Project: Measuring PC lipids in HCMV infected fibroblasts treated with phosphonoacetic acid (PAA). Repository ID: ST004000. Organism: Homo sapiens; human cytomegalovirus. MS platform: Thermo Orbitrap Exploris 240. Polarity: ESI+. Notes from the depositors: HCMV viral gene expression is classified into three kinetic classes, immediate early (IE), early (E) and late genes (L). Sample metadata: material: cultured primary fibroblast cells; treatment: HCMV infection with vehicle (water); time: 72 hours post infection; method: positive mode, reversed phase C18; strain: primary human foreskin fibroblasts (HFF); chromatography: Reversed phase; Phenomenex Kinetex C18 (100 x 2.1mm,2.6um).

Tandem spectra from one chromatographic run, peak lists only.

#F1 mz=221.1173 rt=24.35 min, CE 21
BEGIN PEAKS
90.9497|8
90.9767|33
114.8895|7
221.1175|100
END PEAKS

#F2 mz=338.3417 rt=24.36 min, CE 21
BEGIN PEAKS
75.6635|13
82.5307|12
82.8483|12
89.3526|10
93.5196|13
107.7339|14
129.9187|16
136.1900|12
190.7697|11
202.6518|13
338.3413|100
END PEAKS

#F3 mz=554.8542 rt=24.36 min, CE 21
BEGIN PEAKS
66.3767|93
69.1303|94
148.2561|90
167.5093|98
307.9273|93
415.1950|100
END PEAKS

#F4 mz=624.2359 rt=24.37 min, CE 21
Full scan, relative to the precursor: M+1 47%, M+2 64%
BEGIN PEAKS
69.8850|15
122.8564|16
131.9248|15
203.0854|100
211.7976|14
239.0943|19
277.0456|14
295.1045|26
354.2100|14
369.1219|22
408.2749|14
509.5621|16
624.2352|31
END PEAKS

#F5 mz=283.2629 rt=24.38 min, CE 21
BEGIN PEAKS
69.9999|11
70.9043|11
98.1119|11
134.0779|13
135.9906|13
173.0121|14
203.0854|100
283.2627|23
END PEAKS

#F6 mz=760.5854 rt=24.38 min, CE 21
BEGIN PEAKS
149.0454|36
184.0736|76
221.0847|25
281.0516|51
283.0469|29
299.0619|100
300.0633|42
301.0591|40
355.0710|26
356.0719|28
357.0682|25
359.0286|31
360.0280|28
416.0382|32
417.0340|39
431.0874|29
505.1073|30
760.5851|51
END PEAKS

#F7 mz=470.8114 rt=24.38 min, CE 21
BEGIN PEAKS
78.8754|98
114.0250|78
186.9364|100
196.1062|99
280.8848|97
422.1604|88
END PEAKS

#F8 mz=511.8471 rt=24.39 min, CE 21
BEGIN PEAKS
79.9683|92
89.8985|95
106.0172|86
202.8779|89
370.2761|100
END PEAKS

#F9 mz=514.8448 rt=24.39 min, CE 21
BEGIN PEAKS
106.9676|89
140.1292|100
198.7738|89
371.2497|93
END PEAKS

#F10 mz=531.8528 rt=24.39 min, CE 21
BEGIN PEAKS
83.0823|11
189.0007|10
196.0261|10
203.0855|100
398.3744|11
471.3589|12
END PEAKS

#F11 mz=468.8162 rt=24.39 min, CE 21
BEGIN PEAKS
51.1180|18
51.8680|17
54.6737|17
56.5133|19
100.5072|20
102.1161|18
104.8536|20
157.6117|21
203.0857|100
315.5171|19
356.6161|18
END PEAKS

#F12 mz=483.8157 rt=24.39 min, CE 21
BEGIN PEAKS
52.9400|94
60.0424|87
75.9655|98
96.0390|86
135.9376|90
234.8302|84
276.2417|87
294.6902|82
295.0729|79
304.7538|100
326.0979|80
449.3511|85
END PEAKS

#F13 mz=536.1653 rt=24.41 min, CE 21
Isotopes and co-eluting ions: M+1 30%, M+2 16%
BEGIN PEAKS
61.9761|22
121.9378|23
266.1599|25
299.0624|100
415.0388|26
536.1649|83
END PEAKS

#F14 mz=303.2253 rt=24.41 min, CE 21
BEGIN PEAKS
102.1278|100
111.0542|30
149.0816|29
215.1939|29
286.2646|28
END PEAKS

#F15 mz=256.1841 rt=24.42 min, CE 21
BEGIN PEAKS
194.0090|13
256.1841|100
END PEAKS

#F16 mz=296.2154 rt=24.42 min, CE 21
BEGIN PEAKS
60.9482|5
90.9767|15
125.1075|26
207.1856|41
296.2157|100
END PEAKS

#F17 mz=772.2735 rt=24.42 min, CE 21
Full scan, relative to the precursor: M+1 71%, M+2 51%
BEGIN PEAKS
153.9796|25
197.0634|26
221.0861|30
772.2739|100
END PEAKS

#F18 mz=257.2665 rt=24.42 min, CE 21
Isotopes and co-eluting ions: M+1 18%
BEGIN PEAKS
61.9432|8
141.1435|8
162.1040|8
257.2670|100
END PEAKS

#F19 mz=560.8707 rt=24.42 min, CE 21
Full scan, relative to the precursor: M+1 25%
BEGIN PEAKS
132.0074|28
147.8530|16
149.9881|20
158.9640|29
203.0854|100
220.1700|19
257.2259|17
439.8279|19
END PEAKS

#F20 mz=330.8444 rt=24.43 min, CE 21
BEGIN PEAKS
54.5799|19
116.9667|17
143.7948|15
203.0850|100
248.5766|21
272.4427|17
END PEAKS

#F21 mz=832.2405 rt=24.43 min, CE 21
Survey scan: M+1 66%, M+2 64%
BEGIN PEAKS
126.9029|5
149.0446|5
203.0854|24
220.1153|4
221.0845|12
225.0422|6
239.0945|11
281.0508|13
285.0103|5
299.0617|19
355.0704|50
359.0287|5
415.0354|6
429.0882|6
497.2560|4
529.7205|5
832.2391|100
END PEAKS

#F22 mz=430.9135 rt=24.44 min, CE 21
BEGIN PEAKS
58.0446|19
77.9063|19
158.9640|53
202.0781|100
208.9529|28
294.8770|25
347.1528|18
426.8004|19
END PEAKS

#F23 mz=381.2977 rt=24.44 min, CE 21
BEGIN PEAKS
113.9321|20
138.9457|16
147.9306|17
194.0554|18
202.0775|100
203.0818|20
207.2507|18
316.7234|19
378.4521|17
END PEAKS

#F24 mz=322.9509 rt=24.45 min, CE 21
BEGIN PEAKS
139.0636|17
151.0133|14
199.9789|15
202.0779|100
203.0812|15
239.9106|15
259.2380|17
300.6802|15
END PEAKS

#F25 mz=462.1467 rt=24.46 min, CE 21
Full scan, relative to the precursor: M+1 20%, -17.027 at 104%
BEGIN PEAKS
85.9022|21
100.8570|25
202.0777|100
203.0845|28
282.8874|21
313.0250|23
329.3599|23
END PEAKS

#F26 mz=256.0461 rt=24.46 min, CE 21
BEGIN PEAKS
71.8806|8
194.0092|60
202.0775|37
203.0830|9
242.1385|8
256.0458|100
END PEAKS

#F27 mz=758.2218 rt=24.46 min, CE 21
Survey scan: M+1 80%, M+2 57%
BEGIN PEAKS
149.0448|6
167.0551|5
202.0777|15
203.0834|3
221.0843|7
225.0430|4
239.0952|6
281.0508|13
299.0616|34
341.0179|5
344.9762|3
355.0694|14
359.0276|16
415.0365|17
429.0886|11
503.1082|14
629.8950|3
758.2214|100
END PEAKS

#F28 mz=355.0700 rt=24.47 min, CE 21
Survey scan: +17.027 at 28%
BEGIN PEAKS
64.0108|4
73.0445|4
73.0468|18
132.0660|4
162.0904|4
202.0774|21
267.0005|6
285.0097|22
337.9734|4
355.0699|100
END PEAKS

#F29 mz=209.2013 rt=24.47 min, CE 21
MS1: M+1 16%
BEGIN PEAKS
149.0231|4
202.0779|8
203.0831|2
209.2012|100
END PEAKS

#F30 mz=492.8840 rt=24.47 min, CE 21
BEGIN PEAKS
102.1276|96
136.8366|17
150.9422|15
158.9643|37
202.0777|100
203.0836|18
215.8837|16
220.9329|17
383.2135|15
492.8823|32
END PEAKS

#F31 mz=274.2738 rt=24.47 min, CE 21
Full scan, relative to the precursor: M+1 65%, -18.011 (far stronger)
BEGIN PEAKS
77.0842|12
150.0393|15
202.0774|89
203.0853|18
243.2925|14
274.2743|100
END PEAKS

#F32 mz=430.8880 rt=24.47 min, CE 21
BEGIN PEAKS
73.9535|20
98.9843|36
158.9640|41
202.0778|100
END PEAKS

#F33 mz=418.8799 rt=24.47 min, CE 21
BEGIN PEAKS
170.8082|21
202.0780|100
203.0837|27
375.8354|18
END PEAKS

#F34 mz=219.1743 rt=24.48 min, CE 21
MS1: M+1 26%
BEGIN PEAKS
70.9547|6
179.1211|5
203.0852|63
219.1744|100
END PEAKS

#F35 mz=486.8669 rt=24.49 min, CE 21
BEGIN PEAKS
52.3418|92
62.7528|87
70.6866|80
71.4793|86
95.3407|89
114.5498|93
117.6220|92
127.4549|100
154.4988|91
303.9443|94
413.7130|93
467.2890|96
END PEAKS

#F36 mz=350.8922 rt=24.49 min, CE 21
BEGIN PEAKS
128.8269|48
228.0473|58
229.7655|64
350.8927|100
END PEAKS

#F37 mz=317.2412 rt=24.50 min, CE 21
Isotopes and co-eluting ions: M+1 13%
BEGIN PEAKS
58.0164|30
102.1278|100
206.9088|33
285.2726|27
294.9059|29
END PEAKS

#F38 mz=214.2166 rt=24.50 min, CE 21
BEGIN PEAKS
141.0003|34
154.1593|37
158.0272|59
203.0856|100
214.2166|93
END PEAKS

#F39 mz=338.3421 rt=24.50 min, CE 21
BEGIN PEAKS
152.9050|11
170.8821|11
320.0250|13
338.3417|100
END PEAKS

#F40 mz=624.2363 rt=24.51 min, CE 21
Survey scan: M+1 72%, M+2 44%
BEGIN PEAKS
130.8769|29
221.0840|53
239.0953|56
253.9121|27
295.1036|44
371.8536|31
474.8942|26
483.2313|34
548.5599|31
624.2350|100
END PEAKS

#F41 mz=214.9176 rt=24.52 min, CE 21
BEGIN PEAKS
61.9932|57
97.9376|47
134.8961|50
154.1588|100
214.9176|50
END PEAKS

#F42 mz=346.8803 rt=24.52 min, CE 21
BEGIN PEAKS
80.9480|100
101.0167|38
139.9326|39
END PEAKS

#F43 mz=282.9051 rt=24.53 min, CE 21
BEGIN PEAKS
77.0318|43
105.0196|48
180.0691|43
202.0665|100
END PEAKS

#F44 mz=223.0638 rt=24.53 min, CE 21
BEGIN PEAKS
62.9326|16
149.0235|35
223.0636|100
END PEAKS

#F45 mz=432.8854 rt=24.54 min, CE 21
BEGIN PEAKS
83.0950|17
98.9843|34
106.1126|19
158.9635|20
195.8401|16
203.0853|100
285.8477|18
393.8269|17
414.5015|19
432.8843|30
END PEAKS

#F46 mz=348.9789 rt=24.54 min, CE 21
BEGIN PEAKS
65.9474|19
71.0485|21
89.8844|21
200.8819|20
203.0853|100
212.1278|19
END PEAKS

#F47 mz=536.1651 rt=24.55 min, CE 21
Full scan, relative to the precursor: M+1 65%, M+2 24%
BEGIN PEAKS
279.6950|25
281.0519|38
299.0615|49
536.1652|100
END PEAKS

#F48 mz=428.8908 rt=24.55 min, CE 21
BEGIN PEAKS
179.0860|38
359.0291|100
378.0115|38
394.9169|36
END PEAKS

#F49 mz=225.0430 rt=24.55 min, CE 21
BEGIN PEAKS
69.9576|31
100.1120|100
102.1277|50
104.0507|31
114.0836|38
END PEAKS

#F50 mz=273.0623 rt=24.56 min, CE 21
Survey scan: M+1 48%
BEGIN PEAKS
194.7877|20
203.0852|100
END PEAKS

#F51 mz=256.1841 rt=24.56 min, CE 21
BEGIN PEAKS
70.0786|2
74.8875|2
88.0758|2
125.0242|2
194.0093|12
256.1842|100
END PEAKS

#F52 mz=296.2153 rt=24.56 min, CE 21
BEGIN PEAKS
90.9769|10
125.1074|23
126.9351|6
203.0851|40
207.1857|50
257.7434|6
296.2155|100
END PEAKS

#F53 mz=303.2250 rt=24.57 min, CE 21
BEGIN PEAKS
58.7368|37
87.1484|41
102.1277|100
111.3134|43
142.5599|50
212.2101|45
END PEAKS

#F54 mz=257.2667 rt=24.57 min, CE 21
BEGIN PEAKS
74.0327|6
129.8509|6
195.0121|7
245.8172|7
257.2668|100
END PEAKS

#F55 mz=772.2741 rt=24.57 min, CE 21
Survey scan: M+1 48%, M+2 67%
BEGIN PEAKS
98.8777|40
107.8908|42
147.0040|46
179.9605|44
199.1511|41
221.0837|49
369.1234|68
381.1534|40
772.2739|100
END PEAKS

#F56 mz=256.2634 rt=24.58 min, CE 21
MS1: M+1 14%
BEGIN PEAKS
194.0093|14
256.2634|100
END PEAKS

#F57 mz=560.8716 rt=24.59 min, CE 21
BEGIN PEAKS
77.8956|74
106.0876|85
158.9642|100
167.0688|85
191.9936|70
219.2540|73
356.9077|97
477.6573|82
552.5016|84
END PEAKS

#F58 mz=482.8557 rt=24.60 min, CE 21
BEGIN PEAKS
53.0121|17
80.9480|24
121.9127|15
147.0050|14
203.0854|100
315.8129|15
326.8143|16
378.3004|16
END PEAKS

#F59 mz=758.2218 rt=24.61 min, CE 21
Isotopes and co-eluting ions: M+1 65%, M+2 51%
BEGIN PEAKS
118.0254|2
149.0450|5
167.0555|5
221.0842|6
225.0426|6
239.0950|9
281.0514|11
299.0620|32
341.0187|5
344.9762|3
355.0703|13
359.0289|13
415.0356|13
429.0883|14
488.9598|3
503.1074|12
526.0121|3
758.2216|100
END PEAKS

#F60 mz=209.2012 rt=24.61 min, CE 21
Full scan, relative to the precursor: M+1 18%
BEGIN PEAKS
55.8999|2
76.1111|2
98.9667|2
130.9182|2
151.0129|2
178.9734|2
209.2012|100
END PEAKS

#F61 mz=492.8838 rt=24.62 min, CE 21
BEGIN PEAKS
96.0754|19
102.1275|100
152.2001|16
158.9640|58
282.1784|20
344.6642|19
492.8845|33
END PEAKS

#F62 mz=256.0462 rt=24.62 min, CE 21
BEGIN PEAKS
56.0062|7
108.0298|8
194.0094|55
252.9046|6
256.0457|100
END PEAKS

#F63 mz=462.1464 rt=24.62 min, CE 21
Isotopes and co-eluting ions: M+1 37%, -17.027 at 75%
BEGIN PEAKS
57.8551|73
58.8641|76
60.2173|76
61.1234|73
67.6698|69
68.3212|67
70.0417|63
73.6233|75
73.7012|71
76.4453|80
104.1788|72
118.1695|65
154.0724|100
310.3675|75
END PEAKS

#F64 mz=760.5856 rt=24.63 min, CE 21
BEGIN PEAKS
149.0450|42
184.0735|34
221.0851|29
281.0516|54
299.0619|100
300.0620|54
301.0593|43
341.0179|25
342.0186|23
343.0153|27
355.0711|35
356.0719|27
359.0282|36
361.0246|31
417.0370|32
431.0864|38
505.1059|59
760.5847|30
END PEAKS

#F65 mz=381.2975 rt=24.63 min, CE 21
BEGIN PEAKS
52.9462|14
64.9296|15
101.9588|18
115.1111|15
158.1715|15
203.0854|100
240.0376|15
260.0174|15
381.2973|18
END PEAKS

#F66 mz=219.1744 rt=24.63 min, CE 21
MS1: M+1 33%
BEGIN PEAKS
71.0477|7
111.1373|7
219.1743|100
END PEAKS

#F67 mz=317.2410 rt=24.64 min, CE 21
BEGIN PEAKS
94.0433|36
102.1278|100
179.0051|34
191.0926|32
236.1370|27
288.8352|26
298.9250|32
305.0792|27
END PEAKS

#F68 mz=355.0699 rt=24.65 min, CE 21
BEGIN PEAKS
73.0468|23
90.9768|18
110.0139|17
114.0892|17
150.1224|17
158.9641|42
161.1257|17
195.0711|15
198.8776|18
202.0778|100
203.0849|20
220.9347|23
286.0093|16
346.1685|19
END PEAKS

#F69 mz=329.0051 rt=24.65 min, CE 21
BEGIN PEAKS
59.0879|14
62.0279|15
63.0791|14
130.9937|14
135.0126|17
140.9218|15
195.7716|16
201.8881|17
202.0779|100
END PEAKS

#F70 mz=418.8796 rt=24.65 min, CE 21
BEGIN PEAKS
64.0740|16
90.9475|15
202.0779|100
276.3111|16
307.8148|17
324.3225|16
359.0016|17
418.8821|17
END PEAKS

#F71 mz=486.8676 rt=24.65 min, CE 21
BEGIN PEAKS
87.0643|17
91.0444|16
103.8839|15
144.8957|16
169.9420|14
202.0780|100
210.9033|17
234.2522|16
283.0244|15
401.9388|18
464.1203|17
END PEAKS

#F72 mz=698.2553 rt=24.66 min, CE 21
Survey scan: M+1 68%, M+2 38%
BEGIN PEAKS
162.2130|16
202.0779|65
203.0819|15
221.0849|39
225.0437|30
239.0953|24
295.1032|19
369.1231|27
444.7905|17
698.2549|100
END PEAKS

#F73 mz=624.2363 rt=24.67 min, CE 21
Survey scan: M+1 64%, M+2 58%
BEGIN PEAKS
92.1076|17
135.9847|21
202.0777|100
221.0843|27
225.0426|23
239.0951|37
279.7621|18
295.1040|29
448.3459|19
624.2352|60
END PEAKS

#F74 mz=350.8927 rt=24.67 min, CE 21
BEGIN PEAKS
50.0203|14
53.9700|14
104.0901|13
113.9417|14
169.8626|14
202.0779|100
203.0856|15
252.8620|15
350.8920|21
END PEAKS
